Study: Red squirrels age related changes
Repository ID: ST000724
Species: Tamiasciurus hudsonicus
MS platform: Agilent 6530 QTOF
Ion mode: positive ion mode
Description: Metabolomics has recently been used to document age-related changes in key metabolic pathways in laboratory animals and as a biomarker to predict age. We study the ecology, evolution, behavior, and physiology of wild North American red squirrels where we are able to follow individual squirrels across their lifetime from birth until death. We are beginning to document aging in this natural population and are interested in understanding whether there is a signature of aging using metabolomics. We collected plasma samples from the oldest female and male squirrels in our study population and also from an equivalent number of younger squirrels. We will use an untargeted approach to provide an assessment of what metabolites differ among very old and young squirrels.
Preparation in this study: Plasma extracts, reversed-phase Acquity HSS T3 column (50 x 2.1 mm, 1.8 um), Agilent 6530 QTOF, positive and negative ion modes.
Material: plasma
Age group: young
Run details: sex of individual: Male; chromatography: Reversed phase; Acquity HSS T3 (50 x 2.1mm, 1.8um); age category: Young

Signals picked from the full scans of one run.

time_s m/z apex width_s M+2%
80 204.063 3.3e4 10 -
81 218.137 3.4e4 7 3
84 307.077 2.0e4 2 -
87 144.101 2.0e4 10 -
91 291.070 7.0e4 22 2
92 132.102 4.6e6 15 -
92 86.097 2.1e6 16 -
92 154.083 4.6e4 16 -
95 559.152 9.2e4 20 5
97 134.107 3.1e4 14 -
99 445.184 5.6e4 14 6
99 218.139 4.2e4 6 -
103 131.075 1.2e5 6 -
105 296.197 2.2e4 5 -
108 186.112 2.8e4 8 3
108 160.076 3.4e4 7 -
108 177.102 2.4e4 8 -
110 153.065 1.1e5 12 -
110 154.055 2.0e4 8 -
112 284.099 3.5e4 6 -
113 137.046 9.2e5 7 -
113 269.089 3.8e5 6 2
113 537.170 1.9e5 4 5
115 162.059 9.7e4 7 6
133 144.065 4.9e4 5 5
134 209.093 3.3e5 9 4
134 192.066 9.0e4 9 2
138 322.122 3.6e4 5 7
140 173.078 3.4e4 11 -
151 188.033 4.7e4 8 -
154 149.025 3.9e4 9 8
154 146.083 2.5e4 10 -
154 166.052 4.8e6 9 1
154 120.048 9.8e5 9 -
154 331.131 3.6e4 6 4
154 131.016 2.8e4 9 -
165 202.143 2.8e4 5 -
171 232.154 3.2e4 9 -
179 207.087 2.1e4 10 -
182 158.081 5.7e4 5 -
183 180.063 1.0e5 5 -
183 337.136 2.7e4 4 5
185 202.143 6.2e4 7 -
189 382.180 2.0e4 5 9
193 200.071 2.5e4 6 -
199 166.083 6.5e4 7 1
199 144.101 4.8e4 7 -
203 220.118 1.7e5 5 2
203 242.100 1.1e5 5 3
203 461.211 3.3e4 4 6
212 157.083 3.0e4 6 -
214 302.197 4.3e4 4 -
214 169.047 2.4e4 6 -
215 311.161 2.4e4 4 -
216 217.105 2.5e4 8 -
220 189.070 5.9e5 7 1
221 205.098 3.7e6 7 27
221 188.071 1.6e6 7 -
221 409.188 1.7e5 6 57
221 207.219 7.1e4 4 -
221 227.080 5.7e4 9 27
221 159.092 2.4e4 7 27
221 146.061 2.0e4 7 -
230 215.096 2.7e4 4 -
231 139.073 5.9e4 5 -
234 157.083 5.0e4 6 -
237 220.120 2.6e5 5 1
237 133.076 1.1e5 5 -
242 158.082 2.0e4 8 -
246 309.059 2.5e5 6 3
246 304.104 3.3e4 11 -
249 244.155 2.3e4 6 -
252 247.145 2.6e5 7 2
254 187.094 5.4e4 5 -
256 236.128 2.4e4 5 -
259 243.183 3.8e4 5 -
264 418.198 9.1e4 5 4
266 316.212 2.1e4 5 -
269 147.057 6.0e4 5 -
274 298.097 2.1e4 5 7
275 114.092 7.1e5 5 1
275 136.074 2.9e5 7 1
275 227.176 2.3e5 4 1
275 249.158 1.0e5 5 -
280 246.170 3.3e4 6 -
283 261.145 3.0e4 9 -
296 180.066 3.7e5 7 1
296 202.048 3.7e5 8 1
296 105.034 1.0e5 7 -
296 381.106 2.3e4 7 -
297 261.131 3.0e4 6 3
301 608.246 1.9e4 4 8
302 402.205 4.1e4 5 4
308 275.139 2.2e4 5 41
311 295.129 2.0e4 10 5
319 316.213 2.2e5 4 3
319 125.986 2.8e4 99 -
321 263.118 5.3e4 3 -
321 261.124 3.1e4 4 -
328 121.051 1.4e6 6 -
328 139.062 1.3e6 6 1
339 608.249 3.1e4 5 8
347 194.085 4.2e4 6 -
347 216.066 3.0e4 6 -
361 272.187 2.1e4 4 -
368 305.159 3.9e4 4 -
378 416.220 2.6e4 5 5
390 160.134 1.6e5 5 1
390 114.128 4.0e4 5 -
397 251.104 1.3e5 6 -
397 273.086 2.0e4 6 -
408 197.115 1.4e5 5 -
410 446.230 7.1e4 4 5
410 300.200 3.4e4 6 -
422 216.064 4.5e4 5 -
422 194.083 2.4e4 6 -
430 349.184 5.2e4 4 -
440 196.095 5.8e4 5 -
440 174.113 4.8e4 5 -
440 128.107 2.0e4 6 -
453 283.134 2.0e4 5 -
454 206.082 2.4e4 6 -
464 125.988 3.8e4 150 -
473 230.079 4.2e4 5 -
473 208.097 4.5e4 6 -
481 319.072 3.8e4 5 3
481 141.951 1.9e4 4 -
484 393.207 4.8e4 4 3
487 247.107 6.9e4 5 -
487 269.089 3.9e4 5 -
508 197.079 3.8e4 5 -
516 430.245 6.1e4 5 5
519 539.192 1.9e4 6 10
520 329.139 6.9e5 5 3
520 715.274 4.8e5 4 11
520 283.134 3.6e5 5 -
520 311.129 3.1e5 5 3
520 369.132 2.0e5 6 3
520 285.149 1.9e5 5 3
520 267.139 1.1e5 6 -
520 364.176 1.0e5 6 -
520 343.155 5.3e4 5 5
520 712.263 4.7e4 4 -
520 239.143 4.1e4 6 -
520 265.123 2.5e4 5 -
526 228.064 3.1e4 6 -
526 131.050 2.1e4 5 -
527 206.082 2.3e4 5 -
532 437.237 4.0e4 4 5
534 237.106 2.3e4 6 -
545 303.160 5.3e4 5 3
545 331.155 7.4e4 5 -
545 371.148 3.6e4 4 3
545 366.192 2.1e4 5 -
545 285.150 2.0e4 5 -
560 205.080 1.5e5 6 5
575 481.263 3.3e4 4 5
584 745.348 3.8e4 4 -
603 186.149 2.1e4 6 -
614 525.289 2.5e4 4 7
615 185.115 1.1e5 5 -
615 163.133 3.8e4 5 -
617 220.137 2.7e4 5 -
637 190.087 3.8e4 6 2
643 497.143 4.1e4 5 8
643 299.129 2.9e4 5 -
658 211.095 2.1e5 5 2
658 171.102 7.7e4 5 2
658 185.117 2.1e4 5 -
669 223.095 2.5e4 8 -
747 188.165 2.0e4 5 -
791 409.184 5.6e4 5 7
791 193.159 2.0e4 5 -
825 209.116 2.0e4 5 -
835 225.111 4.0e4 5 -
842 363.218 1.6e5 6 6
842 385.200 5.0e4 6 8
858 383.170 1.9e4 5 -
862 248.169 8.2e4 5 6
887 358.260 9.7e4 5 4
889 245.079 4.5e4 5 -
889 149.024 2.8e4 5 -
889 223.098 1.9e4 5 -
889 213.147 3.4e4 7 -
891 192.139 9.4e4 5 -
891 214.123 2.4e4 5 -
898 141.959 4.1e4 536 -
906 239.126 2.1e4 5 -
908 233.152 2.2e4 5 -
909 177.055 3.1e4 5 -
910 245.079 7.0e4 5 2
913 253.142 1.9e5 5 2
913 213.149 6.9e4 5 2
913 155.571 1.9e4 5 -
920 362.255 9.0e4 6 3
926 158.154 2.2e4 6 -
943 179.107 4.7e4 6 -
956 274.184 4.5e4 5 6
960 244.191 5.2e4 5 2
960 226.181 3.6e4 5 -
961 266.173 7.4e4 5 2
977 348.276 1.9e4 5 -
979 282.205 3.5e4 6 -
979 228.196 3.3e4 6 -
995 225.196 2.7e4 5 -
998 409.164 3.7e4 5 5
998 387.182 2.3e4 5 6
1002 323.184 6.0e4 5 4
1005 223.135 2.2e4 5 -
1006 263.128 3.4e4 5 -
1008 303.158 1.9e4 5 -
1020 367.174 2.0e5 5 3
1020 169.159 5.9e4 5 -
1020 192.073 2.3e4 6 -
1021 362.218 5.8e4 5 5
1021 327.181 2.8e4 5 -
1026 267.158 6.0e4 5 -
1027 309.204 4.7e4 5 3
1027 287.222 2.0e4 5 -
1034 325.200 6.3e4 5 5
1034 267.196 2.2e4 5 -
1035 276.200 5.1e4 5 6
1045 250.120 2.2e4 5 -
1048 300.200 1.3e5 5 6
1049 333.169 2.3e4 5 -
1053 195.102 2.5e5 5 2
1053 167.070 3.1e4 6 -
1057 386.291 4.6e4 5 5
1058 390.286 2.8e4 6 5
1059 311.220 6.8e4 5 -
1059 271.227 3.8e4 5 -
1059 253.216 2.2e4 5 -
1064 307.189 2.4e4 5 -
1070 344.281 2.7e4 6 4
1076 223.131 3.5e4 4 -
1078 291.158 3.9e4 4 -
1081 815.335 3.9e5 6 -
1081 815.086 3.7e5 6 -
1081 820.830 5.9e4 6 -
1081 820.581 5.1e4 6 -
1081 824.822 4.2e4 6 -
1081 824.572 3.7e4 7 -
1081 824.322 2.4e4 6 -
1081 529.314 2.4e4 6 9
1082 814.836 2.0e5 6 -
1082 815.834 1.9e5 6 -
1082 820.331 2.9e4 6 -
1082 828.564 2.2e4 7 -
1089 566.355 2.5e4 6 9
1089 239.163 4.5e4 5 -
1091 309.205 4.8e4 5 -
1100 337.106 4.1e4 5 -
1100 289.142 2.3e4 5 -
1101 239.163 2.2e4 5 -
1104 616.179 4.5e5 5 9
1104 684.165 2.8e4 5 11
1104 614.181 2.6e4 5 -
1104 349.200 2.2e4 5 -
1111 554.247 3.6e4 12 12
1111 533.327 3.1e4 7 -
1112 498.290 1.9e5 9 9
1112 538.282 9.7e4 9 11
1112 480.279 9.7e4 9 10
1112 462.268 4.1e4 9 10
1112 516.299 2.9e4 8 12
1112 237.150 2.1e4 4 -
1116 415.213 2.6e5 6 5
1116 437.195 2.2e5 6 5
1116 432.239 1.0e5 6 5
1116 851.399 7.7e4 4 17
1116 404.302 2.3e4 6 -
1116 302.216 1.7e5 5 6
1116 716.421 1.1e5 4 15
1127 155.143 2.1e4 5 -
1127 237.148 6.3e4 5 -
1130 291.158 2.2e4 5 -
1135 125.987 8.1e4 556 -
1136 437.195 3.8e4 5 6
1138 84.960 3.1e4 556 -
1141 580.370 1.5e5 5 8
1142 249.183 3.8e4 5 -
1142 191.180 2.2e4 5 -
1153 343.296 6.1e4 4 -
1157 249.183 2.2e4 5 -
1157 353.231 2.1e4 5 -
1158 395.205 3.3e4 5 5
1162 971.078 2.8e4 13 -
1163 971.219 3.0e4 13 -
1163 970.939 1.9e4 14 -
1163 971.500 1.9e4 13 -
1163 971.360 2.6e4 13 -
1163 999.378 2.1e4 13 -
1166 418.318 3.1e5 5 4
1167 437.195 3.6e4 5 7
1169 411.179 2.8e5 7 4
1169 307.155 5.6e4 6 -
1169 389.198 2.5e4 7 -
1175 512.335 2.3e4 5 -
1178 303.157 5.3e4 5 -
1181 371.206 2.1e4 5 -
1182 445.332 6.5e4 4 6
1182 503.336 5.1e4 5 6
1182 983.680 2.1e4 4 26
1186 513.320 2.7e4 5 6
1189 435.200 3.1e4 5 -
1192 261.146 6.9e4 4 -
1192 239.164 2.7e4 5 -
1202 371.205 3.5e4 5 -
1202 851.549 2.0e4 4 24
1202 481.354 4.9e5 5 6
1202 503.335 1.7e5 5 7
1202 983.679 1.6e5 4 21
1202 961.697 2.3e4 4 25
1203 565.305 1.9e4 6 9
1209 261.147 3.1e4 7 -
1212 432.332 2.2e4 5 6
1213 281.173 1.9e4 5 -
1215 335.220 3.4e4 6 -
1216 263.162 2.8e4 5 -
1225 337.236 2.8e4 10 5
1225 409.221 7.7e4 5 6
1232 421.221 6.9e4 5 -
1232 205.196 2.7e4 4 -
1233 251.163 3.0e4 4 -
1237 431.278 2.7e4 4 -
1248 301.142 5.2e4 5 -
1252 289.154 5.3e4 5 -
1252 267.173 5.1e4 4 -
1252 446.349 3.4e4 5 5
1253 335.127 1.9e4 5 -
1253 339.251 3.2e4 5 4
1254 935.273 3.9e4 7 -
1258 301.142 5.3e5 5 2
1258 279.160 2.3e5 4 3
1258 579.294 2.1e5 4 7
1258 205.086 1.4e5 4 1
1258 149.023 9.0e4 4 1
1265 385.222 3.2e4 4 -
1266 403.246 4.0e4 3 7
1270 970.739 6.1e4 6 -
1270 971.041 3.7e4 6 -
1278 339.252 3.5e4 4 -
1281 353.231 2.6e4 4 -
1285 400.343 2.7e4 4 5
1292 295.225 2.2e4 5 -
1293 777.404 2.0e4 6 13
1295 426.358 2.7e4 4 -
1296 319.225 1.1e5 4 -
1296 279.232 8.8e4 4 3
1297 317.209 3.2e4 4 -
1298 579.423 6.5e4 4 8
1298 539.430 2.0e4 4 -
1299 468.310 1.1e5 4 5
1299 490.292 5.6e4 4 7
1302 317.210 2.2e4 4 -
1303 518.327 2.3e5 4 6
1303 335.221 1.9e5 4 -
1303 540.308 1.5e5 4 6
1303 295.227 5.8e4 4 -
1303 277.217 3.0e4 4 -
1305 429.297 2.9e4 3 -
1307 297.242 4.4e4 4 4
1307 199.169 2.4e4 3 -
1308 319.225 1.8e5 4 -
1308 309.204 1.7e5 4 -
1308 84.960 2.4e4 32 -
1309 579.424 3.4e4 3 -
1310 321.241 2.6e5 3 3
1310 380.257 7.3e4 3 4
1310 281.247 3.6e4 7 -
1310 343.223 2.5e4 3 -
1310 581.440 6.3e4 3 7
1310 559.458 5.9e4 3 9
1310 361.236 5.5e4 3 -
1310 280.159 3.8e4 3 -
1310 339.160 3.1e4 4 -
1312 540.307 6.1e5 5 -
1312 518.325 1.5e6 4 6
1312 278.640 6.9e4 5 -
1312 537.298 5.2e4 3 -
1313 482.325 2.1e4 4 6
1313 299.258 2.1e4 4 -
1314 428.372 2.3e4 3 8
1314 476.278 9.9e4 3 5
1314 498.260 2.2e4 3 -
1316 516.306 6.3e4 5 -
1316 494.325 1.1e5 5 6
1317 373.236 1.3e5 3 4
1317 333.243 2.5e4 4 -
1318 457.294 3.2e4 4 -
1318 431.314 2.0e4 3 -
1318 125.986 5.4e4 8 -
1320 542.323 3.7e5 4 -
1320 279.648 7.5e4 4 -
1320 539.313 3.8e4 3 -
1321 520.341 1.6e6 4 6
1322 544.340 3.4e5 4 5
1322 482.325 2.1e5 4 5
1323 478.293 1.1e5 3 4
1323 566.322 8.9e4 4 -
